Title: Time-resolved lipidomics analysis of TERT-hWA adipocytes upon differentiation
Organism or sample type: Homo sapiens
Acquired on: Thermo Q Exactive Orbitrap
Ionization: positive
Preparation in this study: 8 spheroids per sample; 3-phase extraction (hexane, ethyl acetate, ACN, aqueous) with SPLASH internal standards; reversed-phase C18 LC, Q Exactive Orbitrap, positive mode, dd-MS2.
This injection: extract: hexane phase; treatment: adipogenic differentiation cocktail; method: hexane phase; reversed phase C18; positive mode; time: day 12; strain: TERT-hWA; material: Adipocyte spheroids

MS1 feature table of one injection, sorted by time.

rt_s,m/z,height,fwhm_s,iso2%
266,350.8220,3.5e4,217,-
268,504.3243,4.1e5,8,-
268,459.2664,2.6e5,8,-
268,476.2931,2.1e5,11,-
268,355.2270,1.7e5,19,-
268,535.4010,8.9e4,19,-
268,282.2794,7.3e4,22,-
268,372.8822,6.8e4,208,-
268,400.2849,6.3e4,16,-
268,391.3415,5.3e4,19,-
268,261.1100,2.4e4,38,-
271,425.3054,2.0e5,11,-
271,513.3882,9.0e4,35,-
271,338.3420,5.1e4,102,-
271,317.8856,2.0e4,32,-
274,315.0451,1.4e5,11,-
274,470.3639,1.1e5,11,-
274,347.3157,9.6e4,16,-
274,491.3743,8.3e4,32,-
274,393.3771,4.0e4,62,-
274,316.2122,2.9e4,206,-
274,505.3503,2.6e4,13,-
274,257.2669,2.4e4,19,-
274,528.7712,2.4e4,16,-
274,386.3635,1.9e4,19,-
276,385.2353,7.1e4,56,-
276,292.8636,4.0e4,208,-
279,384.3475,1.3e5,102,-
279,469.3617,5.8e4,32,-
279,409.3141,4.9e4,56,-
279,498.2775,4.7e4,94,-
279,272.1494,2.5e4,152,-
279,302.2327,2.4e4,48,-
279,480.3891,2.4e4,21,-
282,348.3474,2.0e5,30,-
282,429.4056,1.4e5,113,-
282,328.2848,2.9e4,75,-
282,422.3034,2.8e4,27,-
282,284.8372,2.0e4,19,-
285,374.2219,3.2e5,13,-
285,353.2480,2.8e5,13,-
285,352.2402,2.5e5,13,-
285,390.1959,1.9e5,13,-
285,303.2896,1.8e5,30,-
285,397.2982,8.4e4,11,-
285,558.4168,8.4e4,11,-
285,415.2493,6.7e4,13,-
285,271.0329,6.6e4,163,-
285,876.6625,3.7e4,16,-
285,566.8153,3.2e4,123,-
285,462.1470,2.3e4,32,-
285,702.8634,2.2e4,40,-
285,266.8497,2.1e4,19,-
287,832.6361,4.5e4,35,-
287,906.5729,3.2e4,37,-
287,286.2015,2.9e4,214,-
287,253.2162,2.0e4,21,-
290,472.3791,1.7e5,13,-
290,371.2582,7.4e4,13,-
290,282.2279,3.5e4,86,-
290,294.2279,2.7e4,48,-
293,885.3680,1.4e5,11,-
293,788.6098,4.9e4,37,-
293,384.3838,4.3e4,67,-
293,360.8507,3.1e4,120,-
293,290.2328,2.5e4,24,-
293,429.8441,2.3e4,11,-
295,902.3953,3.4e5,11,-
295,930.4266,3.2e5,11,-
295,363.2526,1.8e5,40,-
295,356.2795,1.2e5,89,-
295,386.3270,8.6e4,16,-
295,386.1518,5.9e4,222,-
295,470.8123,5.2e4,115,-
295,744.5834,4.3e4,38,-
295,538.8000,3.6e4,123,-
295,361.3315,3.2e4,13,-
295,326.3054,3.1e4,75,-
295,703.5090,2.8e4,27,-
295,339.3259,2.7e4,54,-
295,305.2521,2.6e4,21,-
298,332.8401,5.0e4,168,-
298,406.3522,4.2e4,86,-
298,492.8845,3.8e4,102,-
298,446.3997,2.7e4,13,-
298,370.1287,2.7e4,83,-
298,560.8720,2.2e4,19,-
301,431.3847,2.0e5,16,-
301,927.5026,6.2e4,40,-
301,362.3264,4.9e4,51,-
301,519.3719,4.8e4,11,-
301,615.9571,4.2e4,56,-
301,700.5574,4.0e4,35,-
301,385.3508,3.7e4,89,-
301,340.9314,2.8e4,72,-
301,280.1750,2.5e4,72,-
301,508.1893,2.4e4,13,-
303,425.3055,1.4e5,13,-
303,406.3295,1.2e5,99,-
303,366.2427,8.3e4,11,-
303,274.8815,7.7e4,147,-
303,450.3795,3.6e4,72,-
303,261.1100,3.4e4,38,-
303,955.4969,3.2e4,29,-
303,373.0696,3.1e4,86,-
303,375.0667,3.1e4,222,-
303,274.1650,2.4e4,27,-
306,415.2250,1.4e5,11,-
306,656.5311,5.7e4,22,-
306,374.3268,4.9e4,46,-
306,328.0817,3.9e4,83,-
306,434.3257,3.8e4,21,-
306,343.2847,3.2e4,21,-
306,576.8448,3.0e4,64,-
306,265.1798,2.7e4,48,-
306,269.1366,2.5e4,21,-
309,411.2898,2.3e5,11,-
309,421.2740,1.9e5,8,-
309,255.0589,1.6e5,91,-
309,344.8659,8.0e4,144,-
309,637.4691,5.9e4,56,-
309,444.3236,5.8e4,32,-
309,681.4949,4.0e4,48,-
309,344.1047,3.7e4,120,-
309,365.2667,3.6e4,24,-
309,498.8279,3.6e4,195,-
309,367.2821,3.6e4,16,-
309,427.8470,3.4e4,113,-
309,399.2661,3.2e4,40,-
309,911.5270,2.3e4,21,-
311,317.3052,4.0e5,16,-
311,362.3630,2.5e5,24,-
311,339.2874,7.2e4,27,-
311,286.9074,4.9e4,83,-
311,284.9614,4.9e4,91,-
311,340.3941,4.3e4,62,-
311,659.4504,3.1e4,22,-
311,392.7958,3.0e4,83,-
311,269.1749,2.5e4,56,-
314,572.4317,2.2e5,11,-
314,402.3580,1.3e5,43,-
314,656.2266,1.2e5,16,-
314,400.8279,6.5e4,136,-
314,612.5048,6.1e4,13,-
314,357.3001,5.7e4,22,-
314,379.2824,5.1e4,14,-
314,398.3994,4.3e4,51,-
314,604.7905,3.6e4,89,-
314,353.3416,3.0e4,32,-
314,378.9007,2.9e4,89,-
317,351.0996,7.7e4,89,-
317,659.4819,5.9e4,27,-
317,276.8786,4.9e4,134,-
317,425.2154,4.3e4,86,-
317,317.1152,4.3e4,89,-
317,505.8633,4.2e4,59,-
317,257.1904,4.1e4,131,-
317,256.1757,4.1e4,86,-
317,265.2164,3.8e4,86,-
317,368.8717,3.3e4,62,-
317,293.1732,3.1e4,30,-
317,255.1955,2.8e4,86,-
317,356.3161,2.7e4,19,-
317,418.8100,2.6e4,72,-
317,266.1387,2.4e4,14,-
319,410.8565,1.5e5,94,-
319,330.2194,1.3e5,150,-
319,358.8541,8.5e4,158,-
319,480.8411,8.2e4,97,-
319,624.8479,7.7e4,64,-
319,615.4559,7.5e4,40,-
319,426.8420,6.3e4,131,-
319,568.4787,6.3e4,14,-
319,593.9442,4.9e4,46,-
319,549.9187,4.6e4,46,-
319,504.8594,4.0e4,75,-
319,295.9569,3.8e4,115,-
319,558.8575,3.7e4,70,-
319,264.9285,3.6e4,81,-
319,684.8039,3.0e4,16,-
319,557.4457,2.8e4,27,-
322,399.2896,3.5e5,11,-
322,444.3476,2.7e5,11,-
322,369.8881,7.1e4,86,-
322,329.3527,5.2e4,14,-
322,301.9005,4.2e4,99,-
322,750.7935,3.6e4,48,-
322,484.8010,3.5e4,86,-
322,304.3002,3.3e4,166,-
322,573.8504,3.2e4,59,-
322,464.3945,3.2e4,32,-
322,352.2328,2.8e4,14,-
322,303.2319,2.6e4,19,-
325,409.2719,9.9e4,40,-
325,546.8317,9.9e4,78,-
325,368.8829,9.1e4,97,-
325,524.4519,8.1e4,16,-
325,436.8706,6.7e4,105,-
325,571.4289,6.5e4,27,-
325,468.8152,6.0e4,102,-
